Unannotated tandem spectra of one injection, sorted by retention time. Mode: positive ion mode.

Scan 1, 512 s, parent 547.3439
       mz     Abund
-------------------
 547.3438     100.0

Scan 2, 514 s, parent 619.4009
       mz     Abund
-------------------
 619.4006     100.0

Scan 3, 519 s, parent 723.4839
       mz     Abund
-------------------
 723.4824     100.0

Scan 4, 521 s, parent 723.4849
       mz     Abund
-------------------
 723.4844     100.0

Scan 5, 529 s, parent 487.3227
       mz     Abund
-------------------
 487.3231     100.0
 445.2758       0.7

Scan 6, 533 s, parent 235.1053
       mz     Abund
-------------------
 235.1056     100.0
 152.0420       2.4
 151.0387      50.4
 111.0533      21.0

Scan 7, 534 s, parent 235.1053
       mz     Abund
-------------------
 235.1057     100.0
 152.0419       1.9
 151.0387      48.6
 111.0533      17.9

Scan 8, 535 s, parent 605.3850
       mz     Abund
-------------------
 605.3851     100.0

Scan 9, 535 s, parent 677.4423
       mz     Abund
-------------------
 677.4420     100.0

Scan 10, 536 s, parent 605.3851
       mz     Abund
-------------------
 605.3845     100.0

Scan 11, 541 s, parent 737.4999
       mz     Abund
-------------------
 737.4995     100.0

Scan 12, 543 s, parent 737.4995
       mz     Abund
-------------------
 737.6618       3.0
 737.6124       3.1
 737.4992     100.0

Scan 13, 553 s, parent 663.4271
       mz     Abund
-------------------
 663.4263     100.0

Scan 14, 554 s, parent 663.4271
       mz     Abund
-------------------
 663.4269     100.0

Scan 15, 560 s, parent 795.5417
       mz     Abund
-------------------
 795.7238       3.2
 795.6688       3.8
 795.5411     100.0

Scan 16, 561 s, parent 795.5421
       mz     Abund
-------------------
 795.7248       3.3
 795.6689       3.8
 795.5414     100.0

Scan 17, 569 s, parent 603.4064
       mz     Abund
-------------------
 603.4061     100.0
 561.3613       0.6

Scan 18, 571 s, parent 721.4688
       mz     Abund
-------------------
 721.4689     100.0
 649.4082       0.7
 399.4787       0.5

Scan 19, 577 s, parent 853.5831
       mz     Abund
-------------------
 853.5825     100.0

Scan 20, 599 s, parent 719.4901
       mz     Abund
-------------------
 719.4889     100.0
 677.4308       0.5
 372.1640       3.7
 371.1611       7.4

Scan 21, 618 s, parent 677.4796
       mz     Abund
-------------------
 677.6231       3.2
 677.4788     100.0

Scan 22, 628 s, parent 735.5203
       mz     Abund
-------------------
 735.5208     100.0

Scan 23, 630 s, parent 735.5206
       mz     Abund
-------------------
 735.6316       3.5
 735.5198     100.0

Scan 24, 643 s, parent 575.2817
       mz     Abund
-------------------
 575.2815     100.0
 495.3249       1.2
 456.3373       0.7
 455.3323       3.6

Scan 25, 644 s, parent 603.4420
       mz     Abund
-------------------
 603.4423     100.0

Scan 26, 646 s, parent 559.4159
       mz     Abund
-------------------
 559.4163     100.0

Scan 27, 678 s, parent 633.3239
       mz     Abund
-------------------
 633.3235     100.0
 553.3609       0.6
 514.3778       1.3
 513.3744       3.6
 461.3197       0.7

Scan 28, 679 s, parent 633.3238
       mz     Abund
-------------------
 633.3234     100.0
 514.3769       1.0
 513.3760       3.5

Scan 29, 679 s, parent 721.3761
       mz     Abund
-------------------
 721.3749     100.0
 602.4285       1.0
 601.4249       2.7

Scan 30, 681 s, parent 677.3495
       mz     Abund
-------------------
 677.3508     100.0
 558.3945       1.0
 557.3990       3.5
 506.3501       0.8
 505.3493       2.3
 490.3499       1.0
 489.3539       2.3
 467.3671       0.8
 422.2221       0.7
 421.2181       3.2
 211.0935       1.8
 195.0984       1.2

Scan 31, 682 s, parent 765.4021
       mz     Abund
-------------------
 765.4009     100.0
 280.8960       3.0
 256.9397       1.6
 200.9312       1.7
 154.9915       2.8

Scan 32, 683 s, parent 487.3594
       mz     Abund
-------------------
 487.4115      14.0
 487.3587     100.0
 486.4000       0.8

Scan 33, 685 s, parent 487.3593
       mz     Abund
-------------------
 487.3589     100.0
 375.2062       1.6

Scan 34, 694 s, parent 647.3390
       mz     Abund
-------------------
 647.3391     100.0
 591.3500       0.6
 561.5463       0.6
 527.3873       3.8
 500.2230       0.6
 489.3522       0.6
 475.3354       1.5
 391.2078       1.2
 350.3372       0.6
 347.2538       0.8
 185.1310       0.6
 181.0837       0.9
 142.9650       0.6
  69.0444       0.6

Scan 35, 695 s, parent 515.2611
       mz     Abund
-------------------
 515.2606     100.0
 395.3115       2.8
 142.9381       1.0

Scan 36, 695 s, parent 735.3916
       mz     Abund
-------------------
 735.3903     100.0
 634.4600       0.7
 615.4406       2.7
 337.9866       0.8
 312.2972       0.8
 311.2961       1.2
 284.2640       1.3
 283.2620       2.9
 198.0784       0.7
 181.1847       0.8
 123.0417       0.9
  76.0131       0.8
  66.0735       0.7

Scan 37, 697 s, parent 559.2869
       mz     Abund
-------------------
 559.2868     100.0
 479.3293       0.7
 440.3419       0.8
 439.3387       2.8

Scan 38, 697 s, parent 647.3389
       mz     Abund
-------------------
 647.3386     100.0
 528.3938       1.1
 527.3898       3.5

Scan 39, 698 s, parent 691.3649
       mz     Abund
-------------------
 691.3646     100.0
 572.4189       1.2
 571.4150       3.1

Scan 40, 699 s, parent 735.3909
       mz     Abund
-------------------
 735.3906     100.0
 616.4447       1.7
 615.4408       2.5

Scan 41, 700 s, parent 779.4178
       mz     Abund
-------------------
 779.4169     100.0
 660.4659       0.7
 659.4686       2.1

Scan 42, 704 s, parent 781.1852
       mz     Abund
-------------------
 781.1871     100.0
 742.8130       5.8
 660.4603       5.3
 461.6908       5.4
 388.0776       5.1
 333.1620       5.0
 325.8465       5.5
 312.2109       5.3
 307.9617       5.9
 246.1190       5.3
  79.0815       5.7

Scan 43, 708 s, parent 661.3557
       mz     Abund
-------------------
 661.3545     100.0
 619.5397       0.5
 561.4819       0.8
 547.4648       0.8
 542.4037       1.0
 541.4044       3.1
 489.3578       2.0
 467.3716       0.9
 405.2232       1.0
 195.0984       0.9
 109.1005       0.8

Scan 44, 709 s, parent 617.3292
       mz     Abund
-------------------
 617.3220     100.0
 588.8846       0.9
 559.4961       2.7
 537.3803       1.0
 524.5593       0.8
 497.3795       3.7
 438.8693       0.8
 432.9704       0.8
 277.2419       0.8
 215.7725       0.7
 197.0784       0.8
 138.9915       0.7
 125.8747       0.8

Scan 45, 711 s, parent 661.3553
       mz     Abund
-------------------
 661.3549     100.0
 581.3898       1.4
 561.4748       1.1
 547.4649       2.6
 541.4073       3.0
 489.4206       1.6
 489.3507       4.0
 474.7378       0.8
 422.3925       1.1
 405.2215       2.2
 372.9039       0.9
 369.6992       0.8
 126.1433       0.8
 123.0409       1.0

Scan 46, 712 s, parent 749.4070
       mz     Abund
-------------------
 749.4053     100.0
 685.6669       1.3
 629.4500       2.6
 614.6627       1.3
 539.5977       1.2
 539.3692       1.3
 482.7425       1.3
 470.7467       1.2
 385.1769       2.2
 320.9606       1.3
 303.3464       1.3
 233.9854       1.2
 105.0246       1.2
  89.0509       1.2

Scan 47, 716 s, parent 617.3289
       mz     Abund
-------------------
 617.3287     100.0
 599.4919       0.8
 537.3692       0.8
 497.3796       3.6

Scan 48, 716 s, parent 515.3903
       mz     Abund
-------------------
 515.4435      19.1
 515.3876     100.0
 515.2579       3.6

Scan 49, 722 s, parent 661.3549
       mz     Abund
-------------------
 661.3483     100.0
 601.5143       3.0
 541.4022       5.9
 523.2341       2.7
 496.7927       2.4
 489.3559      10.0
 405.2242       7.0
 386.3000       2.5
 368.1974       2.4
 360.6589       2.4
 321.2002       2.3
 310.2542       2.5
 181.0835       2.8
 124.9329       2.5

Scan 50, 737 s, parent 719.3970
       mz     Abund
-------------------
 719.3958     100.0
 616.6377       1.1
 599.4449       2.2
 536.8119       1.1
 476.4682       1.2
 463.3085       2.0
 370.7233       1.1
 315.7670       1.1
 278.7816       1.0
 201.8458       1.0
 197.0777       2.5
 170.9628       1.0
  94.9907       1.2
  77.8885       1.1

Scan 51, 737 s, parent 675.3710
       mz     Abund
-------------------
 675.3694     100.0
 615.5686       1.2
 555.4175       2.8
 369.2256       1.6
 273.1768       1.0
 211.8134       1.1
  66.9558       0.9
  62.0251       0.8

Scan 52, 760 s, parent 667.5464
       mz     Abund
-------------------
 667.5474     100.0
 642.5387       1.2
 621.0048       1.9
 594.0359       1.2
 510.4364       1.1
 496.1146       1.1
 410.8279       1.1
 371.3344       1.3
 312.2965      14.2
 311.2932      21.0
 277.2568       1.3
 201.8627       1.1
 143.8419       1.1
  62.0901       1.2

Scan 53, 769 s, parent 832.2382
       mz     Abund
-------------------
 415.0351      13.1
 373.0794      18.6
 359.0269      45.1
 355.0688      80.8
 344.9758      11.2
 303.0203      13.8
 299.0605     100.0
 285.0080      15.7
 239.0943      57.4
 225.0420      24.4
 221.0847      11.0
 167.0548      35.8
 149.0445      12.3
  91.0567      16.7

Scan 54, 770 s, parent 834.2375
       mz     Abund
-------------------
 361.0238      33.7
 359.0271      35.4
 357.0666      48.9
 356.0698      34.6
 355.0686      80.9
 301.0592      34.7
 300.0609      42.7
 299.0604     100.0
 285.0065      22.3
 241.0900      21.8
 239.0941      79.1
 225.0428      26.0
 167.0548      48.0
  91.0568      24.3

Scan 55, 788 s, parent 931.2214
       mz     Abund
-------------------
 931.2192     100.0
 829.4358       5.7
 792.8276       6.1
 705.4597       6.5
 415.0444       6.0
 333.7377       6.0
 231.8828       8.4
 154.9185       6.0
 149.0586       6.8
 145.9124       5.9
 131.9660       6.4
 120.1089       6.1
  92.0496       6.8
  85.0197       6.6

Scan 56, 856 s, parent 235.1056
       mz     Abund
-------------------
 235.1062     100.0
 226.8929       1.7
 217.1204       2.3
 217.0846       1.9
 211.9266       1.7
 189.1259       1.4
 175.1102       2.0
 175.0740       1.6
 151.0385      47.3
 131.9741       2.6
 113.9626       1.9
 111.0531      15.4

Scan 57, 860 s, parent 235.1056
       mz     Abund
-------------------
 235.1063     100.0
 226.8945       1.8
 217.1591       3.8
 217.1203       2.5
 217.0863       1.6
 211.9276       2.2
 189.1268       1.7
 151.0385      47.3
 131.9736       1.9
 113.9630       1.7
 111.0532      17.1

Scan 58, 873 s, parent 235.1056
       mz     Abund
-------------------
 235.1061     100.0
 217.1577       2.4
 217.1214       1.6
 217.0841       1.6
 189.1269       1.4
 175.0746       1.4
 151.0385      46.0
 131.9736       1.6
 111.0532      16.8

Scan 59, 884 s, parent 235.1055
       mz     Abund
-------------------
 235.1062     100.0
 217.1574       1.6
 217.1205       2.0
 193.1209       1.5
 151.0385      50.3
 111.0531      15.6

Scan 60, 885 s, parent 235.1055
       mz     Abund
-------------------
 235.1060     100.0
 217.1571       2.1
 217.1211       2.3
 175.1116       1.7
 151.0385      48.6
 111.0531      18.1

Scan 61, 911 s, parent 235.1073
       mz     Abund
-------------------
 235.1051     100.0
 217.1207       4.6
 217.0849       4.3
 207.1004       2.6
 193.0847       2.4
 189.1268       3.3
 189.0900       5.7
 179.0836       2.4
 175.1110       4.0
 175.0747       2.6
 163.1125       2.5
 159.1151       2.3
 151.0386      48.4
 111.0534      19.4

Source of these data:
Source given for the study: environmental samples
Acquired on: LTQ Orbitrap Elite
Study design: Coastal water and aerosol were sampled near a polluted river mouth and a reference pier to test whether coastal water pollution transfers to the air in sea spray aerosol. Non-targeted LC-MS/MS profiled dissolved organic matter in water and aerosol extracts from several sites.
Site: Imperial Beach
Material: aerosol
Setting: coastal air
Method: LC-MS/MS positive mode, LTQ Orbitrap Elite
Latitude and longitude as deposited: 32.58 N, 117.13 W
Title: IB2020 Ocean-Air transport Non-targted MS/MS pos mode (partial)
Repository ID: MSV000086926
